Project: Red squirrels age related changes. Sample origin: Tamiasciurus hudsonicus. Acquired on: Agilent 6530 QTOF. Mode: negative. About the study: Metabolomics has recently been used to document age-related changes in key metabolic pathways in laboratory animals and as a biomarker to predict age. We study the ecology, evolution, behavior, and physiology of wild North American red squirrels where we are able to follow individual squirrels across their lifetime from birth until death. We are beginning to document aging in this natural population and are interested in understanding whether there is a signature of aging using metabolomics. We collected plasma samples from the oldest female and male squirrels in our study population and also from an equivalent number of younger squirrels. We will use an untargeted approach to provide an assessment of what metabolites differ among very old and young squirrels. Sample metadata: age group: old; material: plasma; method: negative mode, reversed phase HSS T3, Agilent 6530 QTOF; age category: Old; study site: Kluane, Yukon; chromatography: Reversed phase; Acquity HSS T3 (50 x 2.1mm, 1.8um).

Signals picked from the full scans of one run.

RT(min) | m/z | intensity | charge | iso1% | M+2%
1.33 | 238.024 | 4.2e3 | - | - | -
1.33 | 342.056 | 4.1e3 | - | - | -
1.33 | 216.042 | 3.2e3 | - | - | -
1.33 | 362.094 | 2.7e3 | - | - | -
1.33 | 300.016 | 2.7e3 | - | - | -
1.33 | 292.078 | 2.5e3 | - | - | -
1.34 | 174.978 | 8.3e3 | 1 | 7 | -
1.34 | 383.120 | 6.4e3 | 1 | 25 | -
1.34 | 320.075 | 6.1e3 | - | - | -
1.34 | 385.100 | 4.8e3 | 1 | 21 | -
1.34 | 185.007 | 4.8e3 | - | - | -
1.34 | 238.026 | 4.2e3 | - | - | -
1.34 | 159.030 | 3.0e3 | - | - | -
1.34 | 99.009 | 3.0e3 | - | - | -
1.34 | 287.047 | 2.5e3 | - | - | -
1.34 | 360.126 | 1.7e3 | - | - | -
1.35 | 306.055 | 3.1e3 | 1 | 31 | -
1.35 | 217.035 | 2.4e3 | - | - | -
1.35 | 308.081 | 2.3e3 | - | - | -
1.36 | 136.991 | 3.8e3 | - | - | -
1.36 | 407.083 | 3.3e3 | - | - | -
1.37 | 207.051 | 1.9e3 | - | - | -
1.37 | 230.998 | 1.9e3 | - | - | -
1.39 | 333.093 | 9.6e3 | - | - | -
1.39 | 341.030 | 7.4e3 | - | - | -
1.39 | 244.066 | 3.9e3 | - | - | -
1.39 | 511.143 | 3.0e3 | 1 | 31 | -
1.39 | 311.051 | 2.0e3 | - | - | -
1.39 | 611.146 | 3.7e3 | 1 | 29 | 15
1.39 | 260.024 | 3.6e3 | - | - | -
1.39 | 374.149 | 1.9e3 | - | - | -
1.40 | 282.078 | 2.4e3 | - | - | -
1.41 | 269.082 | 2.4e3 | - | - | -
1.42 | 274.086 | 3.6e3 | - | - | -
1.42 | 219.076 | 2.4e3 | - | - | -
1.42 | 187.023 | 2.0e3 | - | - | -
1.42 | 379.086 | 1.9e3 | - | - | -
1.42 | 199.071 | 1.7e3 | - | - | -
1.43 | 131.037 | 3.4e3 | - | - | -
1.44 | 283.102 | 5.6e3 | - | - | -
1.44 | 273.067 | 2.0e3 | - | - | -
1.44 | 327.033 | 1.8e3 | - | - | -
1.45 | 160.998 | 9.0e3 | 1 | 7 | -
1.45 | 222.990 | 6.1e3 | - | - | -
1.45 | 195.810 | 2.6e3 | - | - | -
1.45 | 304.054 | 2.5e3 | - | - | -
1.45 | 255.822 | 1.8e3 | - | - | -
1.46 | 202.072 | 3.2e3 | - | - | -
1.47 | 197.807 | 2.9e3 | - | - | -
1.47 | 190.070 | 2.3e3 | - | - | -
1.47 | 297.055 | 2.0e3 | - | - | -
1.48 | 257.819 | 2.1e3 | - | - | -
1.48 | 208.973 | 1.9e3 | - | - | -
1.49 | 139.015 | 2.8e3 | - | - | -
1.51 | 145.058 | 3.6e3 | - | - | -
1.51 | 191.051 | 2.0e3 | - | - | -
1.51 | 231.092 | 1.9e3 | - | - | -
1.52 | 244.062 | 3.5e3 | - | - | -
1.52 | 201.077 | 2.7e3 | - | - | -
1.52 | 204.085 | 2.6e3 | - | - | -
1.52 | 199.027 | 1.9e3 | - | - | -
1.53 | 389.187 | 3.6e3 | - | - | -
1.53 | 204.087 | 2.2e3 | - | - | -
1.54 | 73.030 | 9.2e3 | 1 | 7 | -
1.54 | 217.032 | 5.4e3 | - | - | -
1.54 | 191.019 | 3.7e3 | - | - | -
1.54 | 231.046 | 2.9e3 | - | - | -
1.54 | 418.140 | 1.7e3 | - | - | -
1.54 | 311.134 | 5.4e3 | - | - | -
1.54 | 162.996 | 3.4e3 | - | - | -
1.55 | 256.116 | 7.1e3 | - | - | -
1.55 | 239.022 | 2.4e3 | - | - | -
1.55 | 115.038 | 2.0e3 | - | - | -
1.55 | 163.054 | 1.7e3 | - | - | -
1.56 | 290.932 | 2.8e3 | 1 | 15 | -
1.56 | 359.097 | 1.9e3 | 1 | 38 | -
1.57 | 133.050 | 5.8e3 | 1 | 8 | -
1.57 | 174.077 | 3.7e3 | - | - | -
1.57 | 359.100 | 2.0e3 | - | - | -
1.57 | 163.057 | 2.0e3 | - | - | -
1.57 | 143.036 | 1.8e3 | - | - | -
1.59 | 172.060 | 2.5e3 | - | - | -
1.59 | 338.182 | 9.4e3 | 1 | 17 | -
1.59 | 164.836 | 4.0e3 | - | - | -
1.59 | 113.021 | 2.6e3 | - | - | -
1.60 | 175.062 | 2.3e3 | - | - | -
1.60 | 250.034 | 1.7e3 | - | - | -
1.61 | 265.044 | 5.3e3 | - | - | -
1.61 | 292.927 | 2.5e3 | - | - | -
1.61 | 165.036 | 2.3e3 | - | - | -
1.61 | 242.098 | 2.2e3 | - | - | -
1.61 | 226.075 | 2.0e3 | - | - | -
1.61 | 250.038 | 1.8e3 | - | - | -
1.61 | 361.108 | 1.8e3 | - | - | -
1.62 | 188.048 | 5.0e3 | 1 | 21 | -
1.62 | 283.161 | 4.3e3 | - | - | -
1.62 | 226.072 | 2.2e3 | - | - | -
1.62 | 462.240 | 2.1e3 | 1 | 26 | -
1.62 | 310.150 | 2.0e3 | - | - | -
1.62 | 257.957 | 2.0e3 | - | - | -
1.62 | 266.057 | 1.9e3 | - | - | -
1.63 | 205.038 | 3.3e3 | - | - | -
1.63 | 177.075 | 2.6e3 | - | - | -
1.64 | 255.960 | 3.4e3 | - | - | -
1.64 | 199.072 | 3.1e3 | - | - | -
1.64 | 218.065 | 2.6e3 | - | - | -
1.64 | 173.045 | 2.5e3 | - | - | -
1.64 | 183.036 | 2.1e3 | - | - | -
1.64 | 264.051 | 2.1e3 | - | - | -
1.64 | 287.086 | 7.0e3 | - | - | -
1.64 | 289.084 | 2.1e3 | - | - | -
1.65 | 145.053 | 4.3e3 | - | - | -
1.65 | 162.050 | 2.1e3 | - | - | -
1.70 | 215.041 | 5.0e3 | - | - | -
1.71 | 229.068 | 2.4e3 | - | - | -
1.71 | 227.064 | 2.4e3 | - | - | -
1.72 | 197.051 | 3.3e3 | - | - | -
1.72 | 187.027 | 2.6e3 | - | - | -
1.73 | 273.072 | 5.4e3 | 1 | 15 | -
1.73 | 128.053 | 3.1e3 | - | - | -
1.73 | 227.067 | 2.3e3 | - | - | -
1.73 | 331.113 | 2.1e3 | - | - | -
1.74 | 333.040 | 2.4e3 | - | - | -
1.77 | 227.904 | 2.0e3 | 1 | 21 | -
1.81 | 283.098 | 1.9e3 | - | - | -
1.82 | 142.050 | 6.8e3 | - | - | -
1.82 | 475.168 | 2.0e3 | 1 | 33 | -
1.82 | 410.129 | 1.9e3 | 1 | 38 | -
1.83 | 371.120 | 1.1e4 | 1 | 22 | -
1.83 | 393.102 | 7.0e3 | 1 | 19 | -
1.83 | 219.077 | 6.5e3 | 1 | 20 | 40
1.84 | 203.055 | 4.8e3 | - | - | -
1.84 | 297.118 | 7.3e3 | 1 | 13 | -
1.84 | 410.132 | 2.4e3 | - | - | -
1.84 | 487.158 | 1.7e3 | - | - | -
1.86 | 387.022 | 6.0e3 | 1 | 18 | 17
1.86 | 318.061 | 3.1e3 | - | - | -
1.86 | 308.082 | 2.5e3 | - | - | -
1.86 | 283.091 | 1.8e3 | - | - | -
1.86 | 573.128 | 1.7e3 | - | - | -
1.87 | 282.084 | 1.1e4 | - | - | -
1.87 | 325.032 | 1.0e4 | 1 | 15 | 35
1.87 | 550.166 | 6.9e3 | 1 | 25 | -
1.87 | 357.103 | 5.5e3 | 1 | 17 | -
1.87 | 593.113 | 5.4e3 | 1 | 26 | 42
1.87 | 825.215 | 4.5e3 | 1 | 37 | -
1.87 | 615.093 | 4.1e3 | 1 | 31 | 35
1.87 | 586.140 | 3.5e3 | - | - | -
1.87 | 847.198 | 2.6e3 | 1 | 50 | -
1.87 | 135.030 | 2.6e3 | - | - | -
1.87 | 292.139 | 2.2e3 | 1 | 18 | -
1.87 | 655.103 | 2.0e3 | 1 | 29 | -
1.87 | 427.915 | 1.8e3 | - | - | -
1.87 | 588.137 | 1.7e3 | - | - | -
1.87 | 818.243 | 1.7e3 | 1 | 40 | -
1.88 | 428.125 | 7.9e3 | 1 | 20 | -
1.88 | 129.019 | 5.6e3 | - | - | -
1.88 | 379.086 | 3.7e3 | - | - | -
1.88 | 571.131 | 2.6e3 | - | - | -
1.88 | 572.143 | 2.1e3 | - | - | -
1.88 | 625.120 | 2.1e3 | 1 | 27 | -
1.88 | 429.911 | 1.7e3 | - | - | -
1.89 | 403.049 | 2.3e3 | 1 | 18 | -
1.89 | 182.045 | 2.1e3 | - | - | -
1.89 | 450.109 | 3.1e3 | 1 | 30 | -
1.90 | 197.055 | 3.8e3 | - | - | -
1.91 | 162.041 | 2.2e3 | - | - | -
1.92 | 285.916 | 2.6e3 | - | - | -
1.93 | 228.032 | 4.4e3 | - | - | -
1.93 | 218.003 | 2.4e3 | - | - | -
1.93 | 195.810 | 2.4e3 | - | - | -
1.93 | 320.886 | 2.3e3 | - | - | -
1.93 | 322.883 | 2.0e3 | - | - | -
1.93 | 196.021 | 1.9e3 | - | - | -
1.93 | 287.914 | 1.8e3 | - | - | -
1.94 | 257.819 | 4.3e3 | - | - | -
1.94 | 197.807 | 2.1e3 | - | - | -
1.94 | 208.975 | 1.7e3 | - | - | -
1.95 | 255.822 | 4.3e3 | - | - | -
1.96 | 157.012 | 3.4e3 | - | - | -
1.96 | 213.888 | 1.7e3 | - | - | -
1.98 | 207.050 | 1.6e3 | - | - | -
1.99 | 146.981 | 2.1e3 | - | - | -
2.00 | 365.019 | 3.1e3 | 1 | 20 | -
2.01 | 164.944 | 2.8e3 | - | - | -
2.04 | 208.972 | 1.7e3 | - | - | -
2.09 | 157.046 | 2.1e3 | - | - | -
2.10 | 213.889 | 1.7e3 | - | - | -
2.11 | 203.055 | 4.6e3 | - | - | -
2.11 | 199.023 | 1.8e3 | - | - | -
2.13 | 459.172 | 5.8e3 | 1 | 23 | -
2.13 | 449.143 | 2.2e3 | 1 | 20 | 36
2.14 | 145.051 | 8.4e3 | - | - | -
2.14 | 251.078 | 2.8e3 | - | - | -
2.19 | 415.146 | 5.3e3 | 1 | 18 | -
2.19 | 405.117 | 2.5e3 | - | - | -
2.19 | 129.019 | 1.8e3 | - | - | -
2.22 | 204.087 | 1.8e3 | - | - | -
2.23 | 190.050 | 6.3e3 | - | - | -
2.23 | 265.035 | 1.7e3 | - | - | -
